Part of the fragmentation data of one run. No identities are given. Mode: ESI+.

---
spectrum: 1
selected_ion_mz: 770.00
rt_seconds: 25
Mz: [210.066,121.102,274.114,366.148,399.143,482.258,405.117,716.211,342.125,147.033,175.025,206.084,746.251,409.103,196.075,325.111,204.088,546.239]
ab: [999,238,224,217,196,193,184,182,178,175,175,175,175,172,168,168,165,165]

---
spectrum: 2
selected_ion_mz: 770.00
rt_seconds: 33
Mz: [177.055,290.139,308.160,291.088,219.103,163.078,324.143,276.119,565.239,403.221,219.129,289.090,276.142,152.051,338.159,475.177,231.102,395.098]
ab: [999,705,587,583,562,554,514,449,432,424,420,399,383,382,371,365,359,357]

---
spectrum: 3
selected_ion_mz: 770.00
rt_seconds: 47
Mz: [188.070,177.055,322.167,203.106,310.160,303.062,189.081,292.136,291.075,229.119,205.102,148.100,395.102,458.168,698.119,153.090,473.242,259.152]
ab: [999,447,393,330,300,222,213,210,204,188,182,181,180,178,176,173,173,169]

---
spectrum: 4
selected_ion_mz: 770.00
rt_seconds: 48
Mz: [188.069,205.099,322.163,310.171,177.059,156.075,274.144,339.119,290.142,310.151,148.097,593.218,97.064,358.168,308.166,737.315,191.077,623.190]
ab: [999,461,396,337,323,278,248,243,238,210,200,200,180,180,178,173,172,163]

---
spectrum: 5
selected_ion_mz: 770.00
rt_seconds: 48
Mz: [188.072,177.055,146.060,322.171,147.050,205.095,133.089,447.185,116.067,443.092,130.062,138.073,138.091,148.099,307.115,310.173,669.270,316.148]
ab: [999,702,430,316,315,303,261,239,213,213,207,207,204,204,204,204,191,185]

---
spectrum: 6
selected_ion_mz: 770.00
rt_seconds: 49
Mz: [188.073,177.054,429.164,429.233,144.077,475.237,311.184,290.135,447.206,322.174,359.132,257.112,303.049,196.095,231.068,287.059,290.175,292.094]
ab: [999,261,229,225,203,200,196,192,192,188,186,185,185,181,181,181,181,181]

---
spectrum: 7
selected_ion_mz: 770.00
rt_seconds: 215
Mz: [288.164,272.133,218.121,521.361,133.054,289.166,551.495,207.073,212.112,215.094,293.100,244.129,504.273,547.477,417.169,678.260,419.214,259.130]
ab: [999,335,188,185,176,164,164,155,155,145,140,125,125,122,119,116,113,110]

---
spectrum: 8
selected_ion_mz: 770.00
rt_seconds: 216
Mz: [288.156,272.136,204.109,177.046,150.093,211.098,257.075,733.364,679.372,601.531,110.060,105.873,245.025,159.076,763.195,357.253,426.346,219.122]
ab: [999,195,173,164,157,157,154,154,130,126,123,120,120,114,114,111,108,105]

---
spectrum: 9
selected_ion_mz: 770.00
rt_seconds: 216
Mz: [288.163,272.130,454.178,310.146,150.086,660.304,483.032,105.073,209.120,234.158,244.140,739.145,737.095,428.268,639.216,207.075,232.135,120.085]
ab: [999,516,138,118,109,109,95,93,93,93,91,89,87,84,84,82,80,78]

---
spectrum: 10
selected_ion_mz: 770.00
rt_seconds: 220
Mz: [276.160,277.165,423.079,195.079,677.302,190.087,205.105,496.418,339.067,372.833,289.090,127.059,768.240,291.269,292.067,617.240,453.126,633.591]
ab: [999,280,205,201,155,133,133,129,126,126,119,115,111,108,108,104,101,101]

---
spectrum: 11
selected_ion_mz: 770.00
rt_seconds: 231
Mz: [290.175,134.097,144.929,176.873,525.203,761.713,201.088,641.717,171.099,210.102,280.232,386.133,487.151,591.189,276.172,147.039,503.805,520.181]
ab: [999,326,179,179,160,155,149,116,113,113,105,102,102,102,100,99,99,97]

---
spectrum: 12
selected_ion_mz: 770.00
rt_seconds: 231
Mz: [290.174,291.172,195.079,701.213,605.166,195.140,173.083,210.107,226.092,666.196,585.248,529.190,473.658,272.166,160.905,386.141,731.217,158.944]
ab: [999,273,140,119,117,111,103,77,74,74,72,61,58,53,48,48,48,45]

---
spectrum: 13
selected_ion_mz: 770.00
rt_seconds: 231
Mz: [290.172,291.174,581.391,561.488,352.129,545.269,730.708,298.145,136.041,707.691,734.211,274.155,160.902,416.096,446.216,128.060,308.178,570.297]
ab: [999,540,146,135,121,121,121,116,113,111,108,100,97,97,94,92,92,86]

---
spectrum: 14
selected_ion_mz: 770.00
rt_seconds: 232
Mz: [290.175,290.192,176.877,211.075,104.046,210.099,356.869,291.164,272.162,747.007,500.115,691.179,445.083,320.124,404.102,313.148,290.147,539.757]
ab: [999,300,238,194,168,165,165,148,146,146,143,143,139,135,135,128,126,124]

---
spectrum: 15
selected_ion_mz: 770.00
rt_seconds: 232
Mz: [290.175,291.180,176.876,272.168,691.353,144.926,168.052,220.131,266.871,334.180,209.094,313.157,202.888,312.140,157.089,570.794,743.262,337.059]
ab: [999,231,171,107,98,93,80,79,79,77,75,75,70,68,67,65,65,63]

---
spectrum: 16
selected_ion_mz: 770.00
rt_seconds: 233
Mz: [290.175,291.178,276.158,128.957,151.076,165.071,195.079,334.144,142.038,496.754,456.135,210.109,314.119,478.789,257.131,459.240,463.136,590.764]
ab: [999,147,118,99,97,82,77,63,59,51,50,49,49,49,46,46,45,45]

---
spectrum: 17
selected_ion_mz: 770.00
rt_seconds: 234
Mz: [290.175,291.178,239.101,241.122,645.043,207.065,144.926,210.106,182.069,218.116,128.950,194.077,541.293,202.130,298.323,433.043,525.059,692.396]
ab: [999,254,170,166,149,142,139,139,133,130,127,124,118,112,112,112,112,112]

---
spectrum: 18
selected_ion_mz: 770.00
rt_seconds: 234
Mz: [290.175,134.098,272.173,725.860,144.928,176.868,291.165,291.186,293.191,593.280,357.852,242.119,469.151,556.176,231.100,489.177,708.050,350.146]
ab: [999,118,113,108,96,91,89,85,77,77,76,74,65,62,60,60,60,57]

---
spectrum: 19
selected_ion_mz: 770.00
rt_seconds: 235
Mz: [290.174,510.749,551.511,454.192,234.917,662.005,291.174,482.239,115.053,584.164,395.093,550.491,584.083,604.297,128.957,730.412,725.209,675.873]
ab: [999,127,127,116,107,98,87,87,87,83,76,74,74,67,65,63,60,56]

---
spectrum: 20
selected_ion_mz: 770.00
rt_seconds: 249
Mz: [288.158,289.161,625.690,144.931,683.265,199.088,595.256,151.079,179.083,290.178,596.010,257.124,320.093,287.155,568.252,314.129,612.006,707.284]
ab: [999,322,278,270,270,237,226,218,192,189,174,163,159,152,137,130,126,126]

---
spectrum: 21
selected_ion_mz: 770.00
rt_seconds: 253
Mz: [292.192,293.198,154.127,165.068,203.104,650.660,243.148,275.179,171.079,165.052,541.217,154.075,274.180,160.084,212.120,131.046,128.959,543.766]
ab: [999,214,183,114,113,111,105,93,91,89,83,74,74,73,71,67,65,65]

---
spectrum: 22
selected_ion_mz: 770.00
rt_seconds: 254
Mz: [292.188,292.198,115.057,617.267,174.092,381.252,202.086,484.762,751.653,338.810,74.094,616.287,579.714,509.459,145.058,272.945,293.179,331.175]
ab: [999,408,304,140,133,126,123,123,123,106,102,102,99,96,85,79,79,72]

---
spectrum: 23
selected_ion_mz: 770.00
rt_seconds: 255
Mz: [292.192,293.204,415.138,228.108,272.174,145.030,376.228,649.204,387.146,243.142,313.086,311.157,105.034,612.424,743.465,383.245,685.200,260.139]
ab: [999,349,224,159,150,142,136,130,118,115,115,112,109,109,109,106,106,103]

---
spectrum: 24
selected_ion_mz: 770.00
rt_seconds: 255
Mz: [292.194,294.198,201.094,741.301,165.066,599.177,599.487,136.112,326.120,173.071,177.092,463.151,217.122,218.133,292.160,133.064,767.622,390.797]
ab: [999,247,214,214,174,174,166,162,146,142,142,142,138,121,113,109,109,105]

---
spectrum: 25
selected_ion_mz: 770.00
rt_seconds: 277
Mz: [290.176,219.125,291.180,204.101,216.102,202.117,205.108,218.114,232.134,220.127,233.144,201.117,161.054,259.136,174.089,186.092,215.105,175.075]
ab: [999,217,214,183,156,99,98,88,88,79,70,62,51,51,50,50,47,47]

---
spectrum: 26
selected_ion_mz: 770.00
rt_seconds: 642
Mz: [550.273,551.277,327.209,283.237,552.281,613.483,280.046,248.069,133.102,564.297,255.209,552.263,328.210,283.267,151.076,95.084,157.122,290.175]
ab: [999,316,311,235,138,108,92,90,87,87,85,84,77,65,64,62,58,56]

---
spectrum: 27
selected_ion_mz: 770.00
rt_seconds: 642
Mz: [550.277,551.274,327.210,283.238,552.273,280.043,328.209,248.069,564.289,335.261,313.274,255.206,145.103,613.490,736.566,157.126,630.234,309.280]
ab: [999,510,468,203,135,133,125,124,121,117,115,105,91,89,88,88,87,87]

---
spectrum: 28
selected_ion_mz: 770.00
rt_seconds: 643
Mz: [550.275,327.209,551.280,313.275,328.212,564.293,283.264,280.264,157.125,280.041,283.240,159.119,187.151,105.074,131.088,629.226,341.182,552.499]
ab: [999,413,369,209,192,174,155,127,118,105,103,103,97,94,89,88,83,82]

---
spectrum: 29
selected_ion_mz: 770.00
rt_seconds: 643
Mz: [550.274,327.207,564.285,551.280,283.240,313.276,552.285,280.265,328.211,629.229,227.200,255.209,199.150,107.086,617.524,133.102,625.267,185.134]
ab: [999,574,225,220,210,206,163,156,152,140,129,127,121,120,118,109,108,103]

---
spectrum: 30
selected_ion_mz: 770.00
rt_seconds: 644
Mz: [550.274,327.210,551.281,335.266,313.273,157.123,145.100,199.149,133.103,147.115,290.177,564.293,297.257,285.251,569.215,327.249,283.266,754.584]
ab: [999,600,328,300,252,202,196,187,183,177,163,160,159,156,150,150,136,133]

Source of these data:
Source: Sceletium
This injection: material: leaf; method: UPLC BEH C18, Synapt G2 qToF, ESI positive, MSE; extract: methanol
Data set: Sceletium Molecular Networking - All Data
